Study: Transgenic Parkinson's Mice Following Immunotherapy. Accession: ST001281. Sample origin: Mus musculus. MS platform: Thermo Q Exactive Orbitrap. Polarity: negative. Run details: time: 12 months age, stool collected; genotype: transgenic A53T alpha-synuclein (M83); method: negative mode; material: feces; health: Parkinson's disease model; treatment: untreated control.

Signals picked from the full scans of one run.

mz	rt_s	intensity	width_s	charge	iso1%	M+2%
528.872	277	1.5e4	7	-	-	-
1467.722	277	1.3e4	5	-	-	-
367.907	278	4.9e4	9	-	-	-
1209.747	278	1.7e4	6	-	-	-
884.787	278	1.5e4	13	-	-	-
1226.721	278	1.3e4	9	-	-	-
457.845	278	1.3e4	9	-	-	-
411.855	278	1.3e4	35	-	-	-
1075.743	278	1.3e4	6	-	-	-
212.877	278	2.3e4	21	-	-	-
1231.743	278	1.6e4	14	-	-	-
249.005	279	3.3e4	5	-	-	-
461.920	279	3.3e4	8	-	-	-
1388.703	279	1.3e4	16	-	-	-
393.884	279	2.0e4	19	-	-	-
212.897	280	1.9e4	5	-	-	-
300.068	280	1.6e4	3	-	-	-
384.999	281	1.4e4	3	-	-	-
476.943	281	1.4e4	56	-	-	-
650.824	282	1.3e4	15	-	-	-
248.994	282	2.6e4	17	-	-	-
248.928	282	2.3e4	2	-	-	-
384.872	282	1.9e4	8	-	-	-
735.795	282	1.3e4	29	-	-	-
212.897	282	1.6e4	11	-	-	-
248.990	282	1.4e4	5	-	-	-
669.817	283	1.4e4	17	-	-	-
520.781	283	1.6e4	8	-	-	-
226.969	285	1.4e4	2	-	-	-
521.031	285	1.5e4	3	-	-	-
248.929	287	2.0e4	2	-	-	-
1602.695	287	1.9e4	54	-	-	-
248.908	287	2.2e4	5	-	-	-
249.000	288	3.5e4	10	-	-	-
384.855	288	3.1e4	4	-	-	-
852.743	288	1.3e4	16	-	-	-
249.005	288	2.0e4	4	-	-	-
385.020	288	1.5e4	2	-	-	-
300.068	289	1.9e4	5	-	-	-
312.836	290	1.9e4	14	-	-	-
